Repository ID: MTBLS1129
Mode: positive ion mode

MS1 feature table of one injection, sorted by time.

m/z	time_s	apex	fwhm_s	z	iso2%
742.533	448	3.3e3	6	1	-
273.183	448	3.0e3	3	-	-
835.664	448	2.9e3	7	1	-
233.152	448	2.6e3	2	-	-
283.206	448	2.6e3	2	-	-
639.281	449	5.7e3	9	-	-
480.343	449	1.1e4	4	1	-
482.411	449	3.5e3	4	-	-
623.314	449	2.0e4	13	1	-
583.322	449	1.8e4	10	1	-
341.304	449	1.5e4	13	-	-
562.423	449	1.3e4	3	1	-
565.312	449	9.4e3	11	1	-
280.095	449	3.9e3	23	-	-
744.578	449	3.1e3	5	-	-
502.326	449	2.8e3	4	-	-
679.419	450	6.4e3	3	1	-
229.143	450	4.6e3	4	-	-
491.272	450	3.6e3	3	-	-
342.307	450	3.0e3	14	-	-
280.099	450	6.9e3	4	-	-
151.035	450	6.3e3	1	-	-
255.945	450	5.8e3	2	-	-
310.310	450	4.8e3	6	-	-
166.104	451	3.2e3	5	-	-
506.496	451	3.1e3	5	-	-
256.263	451	1.8e4	4	1	-
546.486	451	7.0e3	6	1	-
447.248	451	3.8e3	16	-	-
258.130	451	3.1e3	5	-	-
359.241	451	2.8e3	17	-	-
125.085	451	6.9e3	9	-	-
149.081	451	4.2e3	21	-	-
460.269	451	3.0e3	22	1	-
128.019	451	3.0e3	5	-	-
768.551	451	2.8e3	3	-	-
182.962	452	6.5e3	61	-	-
407.256	452	5.6e3	10	1	-
424.777	452	2.6e3	13	-	-
343.286	452	1.7e4	18	-	-
378.296	452	5.0e3	5	-	-
381.299	452	4.0e3	3	-	-
400.764	452	3.2e3	48	2	-
645.298	452	3.0e3	19	-	-
359.235	452	2.9e3	2	-	-
403.280	452	2.9e3	2	-	-
352.177	453	8.2e3	2	-	-
311.151	453	8.2e3	2	1	39
219.210	453	4.5e3	4	-	-
334.205	453	3.9e3	2	-	-
354.173	453	3.4e3	3	-	-
318.225	453	3.2e3	3	-	-
293.176	453	3.1e3	2	-	-
755.494	453	6.9e3	3	-	-
753.358	454	1.9e4	2	1	38
796.545	454	1.8e4	2	1	11
378.183	454	1.0e4	3	2	-
360.209	454	9.3e3	3	2	-
781.393	454	4.6e3	2	1	-
716.912	454	3.1e3	2	-	-
159.076	454	1.8e4	3	1	-
804.401	454	1.1e4	3	1	-
703.450	454	1.0e4	3	1	-
325.138	454	1.0e4	3	-	-
529.252	454	8.5e3	3	1	-
585.320	454	4.6e3	3	-	-
721.555	454	3.5e3	3	-	-
490.218	454	3.4e3	3	-	-
456.439	454	2.7e3	3	-	-
724.524	455	1.3e4	28	-	-
665.522	455	1.1e4	10	-	-
358.166	455	6.6e3	4	-	-
794.579	455	6.4e3	2	-	-
757.378	455	6.4e3	3	1	-
245.227	455	5.5e3	3	-	-
713.443	455	5.1e3	23	-	-
739.397	455	5.0e3	4	-	-
712.450	455	4.4e3	2	-	-
429.156	455	4.2e3	6	1	40
577.519	455	4.0e3	38	-	-
592.469	455	4.0e3	6	1	-
171.117	455	3.6e3	2	-	-
428.172	455	3.1e3	5	-	-
346.274	455	3.1e3	3	-	-
121.100	455	2.9e3	3	-	-
443.119	455	2.8e3	3	-	-
787.405	455	2.6e3	3	-	-
669.416	456	2.2e4	4	1	9
235.169	456	2.0e4	3	1	-
118.065	456	1.7e4	81	-	-
687.388	456	1.7e4	3	1	43
703.844	456	1.6e4	3	-	-
802.534	456	1.3e4	3	-	-
207.136	456	9.9e3	3	1	-
725.830	456	9.3e3	2	-	-
365.162	456	8.7e3	4	-	-
813.682	456	7.9e3	33	1	16
793.545	456	6.7e3	2	-	-
359.165	456	6.4e3	3	-	-
835.664	456	5.7e3	3	1	-
